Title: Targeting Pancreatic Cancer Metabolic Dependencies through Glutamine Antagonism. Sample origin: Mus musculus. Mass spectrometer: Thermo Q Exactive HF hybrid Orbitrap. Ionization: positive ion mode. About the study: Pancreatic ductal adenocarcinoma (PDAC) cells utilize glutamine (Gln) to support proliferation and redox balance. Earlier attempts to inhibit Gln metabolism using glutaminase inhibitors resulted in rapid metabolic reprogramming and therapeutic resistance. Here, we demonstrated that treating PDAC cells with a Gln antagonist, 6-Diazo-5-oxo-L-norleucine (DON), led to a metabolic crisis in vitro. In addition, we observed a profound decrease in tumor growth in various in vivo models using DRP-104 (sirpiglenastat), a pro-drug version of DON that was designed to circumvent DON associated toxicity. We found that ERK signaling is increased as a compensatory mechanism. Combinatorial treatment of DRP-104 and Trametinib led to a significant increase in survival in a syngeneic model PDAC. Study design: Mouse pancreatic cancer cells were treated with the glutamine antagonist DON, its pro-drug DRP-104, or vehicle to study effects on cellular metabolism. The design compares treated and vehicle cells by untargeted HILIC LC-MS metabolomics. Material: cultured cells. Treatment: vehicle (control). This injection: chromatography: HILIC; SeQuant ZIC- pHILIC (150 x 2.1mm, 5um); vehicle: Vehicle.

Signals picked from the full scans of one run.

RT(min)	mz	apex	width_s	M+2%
10.99	78.004	7.1e4	12	-
10.99	120.042	6.9e4	17	-
10.99	78.013	6.0e4	20	-
10.99	121.063	5.9e4	17	-
10.99	78.072	5.9e4	18	-
10.99	87.267	4.7e4	15	-
11.02	178.058	2.2e5	12	-
11.02	132.107	2.0e5	10	-
11.02	132.098	1.9e5	8	-
11.02	132.057	1.7e5	16	-
11.02	87.079	1.6e5	12	-
11.02	345.077	1.5e5	24	-
11.02	121.979	1.5e5	13	-
11.02	171.149	1.4e5	78	-
11.02	132.017	1.3e5	12	-
11.02	78.045	1.2e5	20	-
11.02	121.948	1.2e5	18	-
11.02	121.928	1.0e5	16	-
11.02	78.031	9.8e4	19	-
11.02	124.073	9.2e4	10	-
11.02	93.763	6.6e4	16	-
11.02	121.967	6.2e4	17	-
11.02	82.053	4.4e4	16	-
11.04	131.747	2.0e5	17	-
11.04	117.076	1.8e5	19	-
11.04	132.408	1.8e5	12	-
11.04	100.056	1.7e5	14	-
11.04	78.062	1.6e5	10	-
11.04	72.056	1.6e5	11	-
11.04	93.045	1.3e5	16	-
11.04	117.082	1.1e5	13	-
11.04	121.891	9.5e4	14	-
11.04	88.060	9.5e4	10	-
11.04	721.591	7.6e4	16	-
11.04	121.919	6.8e4	7	-
11.04	111.069	5.0e4	17	-
11.06	132.095	2.2e5	10	-
11.06	136.062	1.5e5	19	-
11.06	157.074	1.5e5	16	-
11.06	78.017	1.3e5	7	-
11.06	78.061	1.2e5	12	-
11.06	167.092	1.0e5	20	-
11.06	87.056	7.9e4	15	-
11.06	686.096	7.2e4	12	-
11.06	370.051	5.7e4	11	-
11.06	111.056	5.0e4	63	-
11.08	178.059	1.9e5	18	-
11.08	165.050	8.1e4	12	-
11.08	748.615	7.4e4	84	-
11.08	272.644	7.1e4	7	-
11.08	118.103	3.2e4	14	-
11.08	87.053	3.1e4	10	-
11.10	121.914	2.2e5	9	-
11.10	121.959	1.8e5	10	-
11.10	78.051	1.7e5	9	-
11.10	210.055	8.2e4	15	-
11.10	169.040	7.3e4	5	-
11.10	78.062	7.0e4	15	-
11.10	365.206	6.8e4	52	-
11.10	340.153	5.9e4	11	-
11.10	127.050	5.1e4	10	-
11.10	98.060	4.3e4	9	-
11.12	78.026	1.9e5	6	-
11.12	349.072	4.9e4	7	-
11.12	790.102	4.8e4	7	-
11.12	355.287	4.7e4	36	-
11.12	209.052	4.2e4	22	-
11.14	206.048	9.4e4	11	-
11.14	208.616	4.9e4	16	-
11.14	241.154	4.5e4	10	-
11.14	198.124	4.2e4	74	-
11.14	349.117	3.9e4	34	-
11.14	233.063	3.8e4	14	-
11.16	121.957	1.7e5	6	-
11.16	212.150	1.7e5	30	-
11.16	416.224	1.6e5	16	-
11.16	768.120	1.3e5	17	-
11.16	487.261	7.8e4	15	-
11.16	91.052	4.6e4	14	-
11.16	212.206	4.4e4	33	-
11.16	269.085	3.5e4	19	-
11.16	292.035	3.4e4	10	-
11.16	402.208	3.2e4	19	-
11.16	171.138	3.2e4	6	-
11.18	93.059	4.9e4	9	-
11.18	230.095	4.8e4	15	-
11.18	190.107	3.1e4	21	-
11.20	170.057	1.9e5	17	-
11.20	90.040	4.1e4	15	-
11.20	80.948	3.4e4	10	-
11.22	88.076	9.2e4	14	-
11.24	72.081	1.2e5	30	-
11.24	157.074	5.9e4	13	-
11.24	134.019	5.6e4	11	-
11.24	121.960	5.6e4	15	-
11.26	137.046	1.7e5	11	-
11.26	445.163	7.6e4	33	-
11.26	76.040	5.5e4	18	-
11.26	131.163	5.2e4	13	-
11.26	194.117	4.4e4	10	-
11.26	204.098	3.9e4	13	-
11.26	193.134	3.7e4	16	-
11.26	177.025	3.7e4	9	-
11.26	212.828	3.5e4	11	-
11.29	226.079	8.1e4	14	-
11.29	155.043	5.1e4	13	-
11.29	212.828	3.2e4	19	-
11.31	351.068	3.5e4	12	-
11.31	160.181	3.3e4	21	-
11.33	133.061	2.1e5	10	-
11.33	406.131	1.5e5	13	-
11.33	128.954	9.0e4	9	-
11.33	193.095	4.1e4	14	-
11.33	251.054	4.0e4	22	-
11.35	251.069	2.1e5	12	-
11.35	304.161	1.1e5	13	-
11.35	467.136	7.7e4	14	-
11.35	220.081	4.3e4	14	-
11.35	546.181	3.6e4	8	-
11.37	168.069	1.3e5	59	-
11.37	88.076	1.0e5	7	-
11.37	330.139	7.3e4	17	-
11.37	189.123	5.6e4	17	-
11.37	420.330	4.0e4	41	-
11.37	103.051	3.6e4	11	-
11.39	121.937	9.8e4	12	-
11.39	172.116	9.0e4	57	-
11.39	374.036	8.5e4	16	-
11.39	311.123	4.0e4	13	-
11.39	563.141	4.0e4	10	-
11.39	92.017	3.7e4	15	-
11.39	151.048	3.6e4	15	-
11.39	124.039	3.5e4	41	-
11.42	352.054	2.3e5	16	-
11.44	121.934	6.2e4	12	-
11.44	343.207	5.7e4	30	-
11.44	88.113	4.1e4	23	-
11.47	121.936	1.6e5	9	-
11.47	121.957	1.2e5	6	-
11.47	78.050	1.2e5	9	-
11.47	147.984	6.6e4	37	-
11.47	229.118	6.2e4	10	-
11.47	78.062	5.4e4	16	-
11.47	387.197	4.3e4	9	-
11.47	681.119	4.0e4	12	-
11.47	361.171	3.8e4	12	-
11.47	225.053	3.2e4	8	-
11.49	541.159	2.0e5	19	-
11.49	212.151	1.6e5	29	-
11.49	130.077	1.2e5	7	-
11.49	147.108	1.2e5	7	-
11.49	308.188	1.2e5	7	-
11.49	659.137	9.9e4	12	-
11.49	121.958	9.5e4	11	-
11.49	358.163	9.0e4	14	-
11.49	116.017	6.3e4	14	-
11.49	211.983	4.6e4	99	-
11.49	84.059	3.4e4	10	-
11.49	130.104	3.4e4	15	-
11.49	770.603	3.4e4	65	-
11.49	121.909	3.2e4	16	-
11.49	270.315	3.2e4	38	-
11.49	308.286	3.1e4	14	-
11.51	637.154	2.2e5	14	-
11.51	121.937	1.7e5	7	-
11.51	148.073	1.5e5	13	-
11.51	78.028	1.1e5	5	-
11.51	78.040	9.9e4	7	-
11.51	814.685	9.4e4	50	-
11.51	142.032	9.3e4	15	-
11.51	290.080	5.2e4	14	-
11.51	408.049	4.7e4	18	-
11.51	152.057	3.9e4	55	-
11.51	703.572	3.6e4	60	-
11.53	121.939	1.1e5	7	-
11.53	88.076	1.1e5	10	-
11.53	100.022	1.1e5	13	-
11.53	460.192	1.0e5	15	-
11.53	78.051	1.0e5	10	-
11.53	291.064	9.9e4	15	-
11.53	361.182	8.3e4	15	-
11.53	487.755	8.2e4	23	-
11.53	245.058	8.2e4	14	-
11.53	78.041	7.1e4	7	-
11.53	121.961	6.5e4	8	-
11.53	78.030	6.0e4	13	-
11.53	306.813	5.4e4	11	-
11.53	213.123	5.1e4	29	-
11.53	309.376	4.7e4	11	-
11.53	142.086	4.5e4	22	-
11.53	211.365	4.2e4	101	-
11.53	759.570	4.1e4	41	-
11.53	212.829	3.9e4	15	-
11.53	313.175	3.9e4	37	-
11.53	78.044	3.4e4	14	-
11.53	129.699	3.2e4	7	-
11.53	146.655	3.1e4	11	-
11.56	244.165	5.9e4	25	-
11.56	733.555	4.0e4	46	-
11.56	144.011	3.7e4	10	-
